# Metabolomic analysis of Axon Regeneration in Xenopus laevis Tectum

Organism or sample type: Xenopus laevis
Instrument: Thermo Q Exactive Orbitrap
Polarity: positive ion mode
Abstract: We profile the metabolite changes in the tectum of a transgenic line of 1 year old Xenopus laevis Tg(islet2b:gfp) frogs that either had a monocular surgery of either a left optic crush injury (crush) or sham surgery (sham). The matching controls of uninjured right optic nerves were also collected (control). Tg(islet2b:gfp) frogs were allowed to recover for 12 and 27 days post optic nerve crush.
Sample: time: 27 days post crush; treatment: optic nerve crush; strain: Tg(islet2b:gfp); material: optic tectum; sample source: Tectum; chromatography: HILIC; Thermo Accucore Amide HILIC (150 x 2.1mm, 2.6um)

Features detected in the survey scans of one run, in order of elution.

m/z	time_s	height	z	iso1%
256.299	58	1.6e6	1	19
146.117	58	1.3e6	1	7
113.107	58	1.3e6	1	7
167.154	58	1.1e6	1	10
198.097	58	1.1e6	1	5
300.325	58	8.0e5	1	21
279.092	58	7.8e5	1	18
133.076	58	7.3e5	1	7
282.314	58	6.8e5	1	22
393.284	58	6.2e5	1	23
360.361	58	4.0e5	1	26
144.982	58	3.9e5	-	-
263.088	58	3.7e5	1	16
432.236	58	3.5e5	1	27
318.291	58	3.3e5	1	19
233.200	58	3.3e5	1	15
398.240	58	3.0e5	1	20
305.156	58	2.9e5	1	11
353.144	58	2.9e5	1	25
261.130	58	2.7e5	1	11
453.165	58	2.7e5	1	27
118.122	58	2.5e5	-	-
217.104	58	2.4e5	-	-
220.089	58	2.2e5	-	-
346.309	58	2.1e5	1	25
365.156	58	2.1e5	-	-
296.293	58	2.0e5	1	19
437.192	58	2.0e5	1	25
342.335	58	2.0e5	1	24
132.003	58	1.9e5	-	-
228.268	58	1.9e5	1	13
179.063	58	1.9e5	-	-
273.166	58	1.9e5	-	-
118.086	58	1.9e5	-	-
321.130	58	1.8e5	1	17
349.182	58	1.8e5	-	-
132.102	58	1.8e5	-	-
146.980	58	1.7e5	-	-
399.249	58	1.7e5	1	23
299.120	58	1.7e5	1	17
119.118	58	1.6e5	-	-
312.288	58	1.6e5	1	20
300.200	58	1.6e5	-	-
314.304	58	1.5e5	1	20
318.278	58	1.5e5	1	22
153.138	58	1.5e5	-	-
597.337	58	1.5e5	1	31
116.107	58	1.4e5	-	-
270.278	58	1.4e5	-	-
277.113	58	1.4e5	1	24
553.311	58	1.4e5	1	30
409.182	58	1.3e5	1	24
443.332	58	1.3e5	-	-
493.311	58	1.3e5	1	27
277.104	58	1.3e5	-	-
414.213	58	1.2e5	1	23
326.377	58	1.2e5	1	22
393.208	58	1.2e5	-	-
641.363	58	1.2e5	1	33
438.377	58	1.2e5	1	24
430.242	59	2.2e5	-	-
462.348	59	1.8e5	-	-
473.263	59	1.4e5	-	-
708.486	59	1.3e5	1	39
454.372	59	1.2e5	1	24
434.310	59	1.2e5	1	32
300.325	68	1.7e6	1	17
167.154	68	1.6e6	1	12
198.097	68	1.6e6	1	6
279.092	68	1.4e6	1	19
105.110	68	1.3e6	-	-
282.314	68	1.3e6	1	19
393.284	68	1.1e6	1	21
360.361	68	8.9e5	1	25
263.088	68	6.7e5	1	13
95.061	68	6.7e5	-	-
462.348	68	6.7e5	1	35
318.291	68	6.4e5	1	21
305.156	68	6.3e5	1	12
432.236	68	6.1e5	1	21
233.200	68	5.7e5	1	15
87.100	68	5.6e5	-	-
353.144	68	5.3e5	1	31
398.240	68	4.9e5	1	17
346.309	68	4.7e5	1	22
421.315	68	4.7e5	1	24
106.046	68	4.6e5	-	-
388.252	68	4.6e5	1	21
532.382	68	4.6e5	1	31
220.089	68	4.5e5	1	10
430.242	68	4.5e5	1	24
620.434	68	4.4e5	1	34
576.408	68	4.3e5	1	33
344.226	68	4.2e5	1	21
144.982	68	4.1e5	-	-
342.335	68	4.1e5	1	26
553.311	68	4.1e5	1	26
432.279	68	4.1e5	-	-
81.045	68	4.1e5	-	-
597.337	68	4.1e5	1	29
296.294	68	4.0e5	1	15
217.104	68	3.9e5	-	-
365.156	68	3.8e5	-	-
460.267	68	3.8e5	1	32
118.122	68	3.7e5	-	-
482.403	68	3.6e5	1	24
566.343	68	3.5e5	1	31
526.429	68	3.4e5	1	27
314.304	68	3.4e5	1	17
321.130	68	3.4e5	-	-
123.079	68	3.3e5	-	-
610.369	68	3.3e5	1	37
349.182	68	3.3e5	-	-
488.356	68	3.2e5	1	33
228.268	68	3.2e5	-	-
409.182	68	3.2e5	-	-
312.288	68	3.2e5	-	-
493.311	68	3.1e5	1	28
641.363	68	3.0e5	1	37
273.166	68	3.0e5	-	-
498.398	68	3.0e5	1	24
587.272	68	2.9e5	-	-
399.249	68	2.9e5	1	21
393.208	68	2.9e5	-	-
522.317	68	2.9e5	1	24
664.460	68	2.9e5	1	45
270.278	68	2.8e5	-	-
179.063	68	2.8e5	-	-
132.003	68	2.8e5	-	-
438.377	68	2.8e5	1	25
443.332	68	2.8e5	-	-
326.377	68	2.8e5	1	26
476.305	68	2.7e5	1	16
453.165	68	2.7e5	-	-
487.359	68	2.7e5	-	-
685.390	68	2.6e5	1	34
454.372	68	2.6e5	1	27
299.120	68	2.6e5	1	16
542.424	68	2.6e5	1	26
631.298	68	2.6e5	1	35
654.395	68	2.6e5	1	41
570.455	68	2.6e5	-	-
537.338	68	2.5e5	1	31
708.486	68	2.5e5	1	31
512.414	68	2.4e5	-	-
277.104	68	2.4e5	-	-
277.113	68	2.4e5	-	-
318.278	68	2.4e5	-	-
118.086	68	2.4e5	-	-
453.208	68	2.4e5	-	-
483.163	68	2.4e5	-	-
659.581	68	2.3e5	1	35
348.325	68	2.3e5	-	-
449.285	68	2.3e5	-	-
410.346	68	2.3e5	-	-
153.138	68	2.3e5	-	-
394.351	68	2.3e5	1	24
414.214	68	2.2e5	-	-
119.118	68	2.2e5	-	-
121.016	68	2.2e5	-	-
125.107	68	2.2e5	-	-
509.286	68	2.1e5	-	-
479.357	68	2.1e5	-	-
556.440	68	2.1e5	1	27
459.327	68	2.1e5	-	-
468.388	68	2.0e5	-	-
437.192	68	2.0e5	1	40
527.273	68	2.0e5	-	-
116.107	68	2.0e5	-	-
520.331	68	2.0e5	-	-
675.324	68	2.0e5	1	39
503.332	68	1.9e5	1	21
484.382	68	1.9e5	1	31
81.988	68	1.9e5	-	-
680.477	68	1.9e5	1	39
415.301	68	1.9e5	-	-
528.408	68	1.9e5	1	24
146.980	68	1.9e5	-	-
444.330	68	1.8e5	-	-
614.481	68	1.8e5	1	34
132.102	68	1.8e5	-	-
424.361	68	1.8e5	-	-
313.320	68	1.8e5	-	-
440.356	68	1.8e5	-	-
208.117	68	1.8e5	-	-
203.175	68	1.7e5	-	-
173.107	68	1.7e5	-	-
581.364	68	1.7e5	-	-
429.317	68	1.7e5	-	-
543.246	68	1.7e5	-	-
242.283	68	1.6e5	-	-
729.416	68	1.6e5	-	-
141.138	68	1.6e5	-	-
497.234	68	1.6e5	-	-
547.358	68	1.6e5	-	-
719.351	68	1.6e5	-	-
330.314	68	1.5e5	-	-
625.390	68	1.5e5	-	-
100.112	68	1.5e5	-	-
477.342	68	1.5e5	-	-
342.100	68	1.5e5	-	-
401.286	68	1.5e5	-	-
483.246	68	1.5e5	-	-
478.291	68	1.4e5	-	-
445.311	68	1.4e5	-	-
212.148	68	1.4e5	-	-
600.466	68	1.4e5	1	33
340.320	68	1.4e5	-	-
139.122	68	1.4e5	-	-
867.522	68	1.4e5	1	39
473.343	68	1.4e5	-	-
533.343	68	1.4e5	-	-
399.306	68	1.4e5	-	-
531.385	68	1.4e5	-	-
396.330	68	1.4e5	-	-
69.045	68	1.4e5	-	-
155.144	68	1.4e5	-	-
219.094	68	1.3e5	-	-
475.301	68	1.3e5	-	-
268.211	68	1.3e5	-	-
337.145	68	1.3e5	-	-
669.416	68	1.3e5	-	-
505.312	68	1.3e5	-	-
285.327	68	1.3e5	-	-
591.385	68	1.3e5	-	-
586.450	68	1.3e5	1	46
658.507	68	1.3e5	1	43
285.289	68	1.3e5	-	-
563.353	68	1.2e5	-	-
461.347	68	1.2e5	-	-
368.424	68	1.2e5	-	-
437.234	68	1.2e5	-	-
503.353	68	1.2e5	-	-
302.283	68	1.2e5	-	-
615.325	68	1.2e5	-	-
272.294	68	1.2e5	-	-
91.054	68	1.2e5	-	-
415.301	75	1.7e6	-	-
340.320	75	1.7e6	-	-
116.107	75	1.7e6	-	-
543.246	75	1.7e6	-	-
468.388	75	1.7e6	1	21
454.372	75	1.6e6	1	27
570.455	75	1.6e6	1	26
487.359	75	1.6e6	-	-
410.346	75	1.6e6	1	32
520.331	75	1.6e6	1	25
399.249	75	1.6e6	1	25
698.422	75	1.6e6	1	43
483.246	75	1.5e6	-	-
330.314	75	1.5e6	-	-
242.283	75	1.5e6	-	-
123.079	75	1.5e6	-	-
615.325	75	1.5e6	1	27
571.299	75	1.4e6	-	-
459.327	75	1.4e6	-	-
437.234	75	1.4e6	-	-
158.153	75	1.4e6	-	-
547.359	75	1.3e6	-	-
473.343	75	1.3e6	-	-
512.414	75	1.3e6	1	35
440.356	75	1.3e6	-	-
503.332	75	1.3e6	1	32
498.398	75	1.3e6	1	29
729.416	75	1.3e6	-	-
414.213	75	1.3e6	-	-
299.120	75	1.3e6	-	-
479.357	75	1.3e6	-	-
578.903	75	1.3e6	-	-
313.320	75	1.3e6	-	-
331.208	75	1.2e6	-	-
228.231	75	1.2e6	-	-
581.364	75	1.2e6	1	49
394.351	75	1.2e6	-	-
338.259	75	1.2e6	-	-
483.163	75	1.2e6	1	38
119.118	75	1.2e6	-	-
719.351	75	1.2e6	-	-
324.150	75	1.2e6	-	-
708.487	75	1.2e6	1	33
484.382	75	1.2e6	-	-
100.112	75	1.2e6	-	-
285.327	75	1.2e6	-	-
272.294	75	1.2e6	-	-
531.384	75	1.2e6	-	-
121.016	75	1.2e6	-	-
285.289	75	1.2e6	-	-
453.166	75	1.2e6	1	37
528.409	75	1.2e6	-	-
268.211	75	1.2e6	-	-
366.291	75	1.2e6	-	-
208.117	75	1.1e6	-	-
429.317	75	1.1e6	-	-
625.389	75	1.1e6	-	-
659.581	75	1.1e6	1	38
87.092	75	1.1e6	-	-
368.351	75	1.1e6	-	-
302.283	75	1.1e6	-	-
155.144	75	1.1e6	-	-
368.424	75	1.1e6	-	-
308.242	75	1.1e6	-	-
371.091	75	1.1e6	-	-
541.260	75	1.1e6	-	-
614.482	75	1.1e6	1	36
121.974	75	1.1e6	-	-
396.330	75	1.1e6	-	-
173.107	75	1.1e6	-	-
591.385	75	1.0e6	-	-
81.988	75	1.0e6	-	-
186.185	75	1.0e6	-	-
577.369	75	1.0e6	-	-
564.357	75	1.0e6	-	-
342.101	75	1.0e6	-	-
519.327	75	1.0e6	-	-
554.904	75	1.0e6	-	-
542.424	75	1.0e6	1	40
424.362	75	1.0e6	-	-
556.440	75	1.0e6	1	4
203.175	75	1.0e6	-	-
111.092	75	1.0e6	-	-
254.283	75	1.0e6	-	-
465.259	75	9.9e5	-	-
172.169	75	9.9e5	-	-
366.320	75	9.8e5	-	-
499.220	75	9.6e5	-	-
251.184	75	9.6e5	-	-
437.192	75	9.5e5	-	-
214.216	75	9.4e5	-	-
439.220	75	9.3e5	-	-
586.450	75	9.3e5	-	-
445.312	75	9.3e5	-	-
600.466	75	9.2e5	-	-
213.138	75	9.2e5	-	-
563.354	75	9.0e5	-	-
763.377	75	8.9e5	-	-
148.993	75	8.9e5	-	-
680.477	75	8.9e5	1	40
429.371	75	8.9e5	1	4
69.045	75	8.9e5	-	-
123.055	75	8.8e5	-	-
280.299	75	8.8e5	-	-
481.260	75	8.8e5	-	-
400.304	75	8.7e5	-	-
352.304	75	8.6e5	-	-
477.342	75	8.6e5	-	-
503.353	75	8.5e5	-	-
475.301	75	8.4e5	-	-
220.079	75	8.4e5	-	-
533.343	75	8.4e5	-	-
752.513	75	8.3e5	1	43
773.442	75	8.3e5	-	-
401.286	75	8.3e5	-	-
374.340	75	8.1e5	-	-
659.351	75	8.1e5	-	-
337.145	75	7.9e5	-	-
271.273	75	7.9e5	-	-
399.306	75	7.8e5	-	-
380.336	75	7.8e5	-	-
356.315	75	7.7e5	-	-
200.200	75	7.7e5	-	-
635.410	75	7.7e5	-	-
270.314	75	7.6e5	-	-
669.416	75	7.6e5	-	-
202.179	75	7.6e5	-	-
312.361	75	7.5e5	-	-
299.305	75	7.5e5	-	-
505.311	75	7.3e5	-	-
405.260	75	7.3e5	-	-
575.411	75	7.3e5	-	-
461.347	75	7.2e5	-	-
387.086	75	7.2e5	-	-
434.265	75	7.1e5	-	-
114.128	75	7.1e5	-	-
459.306	75	7.1e5	-	-
129.138	75	7.0e5	-	-
517.369	75	7.0e5	-	-
258.278	75	7.0e5	-	-
242.247	75	6.8e5	-	-
160.133	75	6.8e5	-	-
786.474	75	6.8e5	1	49
545.243	75	6.8e5	-	-
328.232	75	6.7e5	-	-
127.123	75	6.7e5	-	-
188.164	75	6.7e5	-	-
449.347	75	6.7e5	-	-
742.447	75	6.6e5	1	74
71.082	75	6.6e5	-	-
219.094	75	6.6e5	-	-
434.311	75	6.6e5	-	-
301.074	75	6.5e5	-	-
313.197	75	6.5e5	-	-
489.338	75	6.4e5	-	-
703.376	75	6.4e5	-	-
130.159	75	6.3e5	-	-
218.107	75	6.2e5	-	-
231.126	75	6.1e5	-	-
240.180	75	6.1e5	-	-
549.338	75	6.0e5	-	-
326.252	75	5.8e5	-	-
547.379	75	5.8e5	-	-
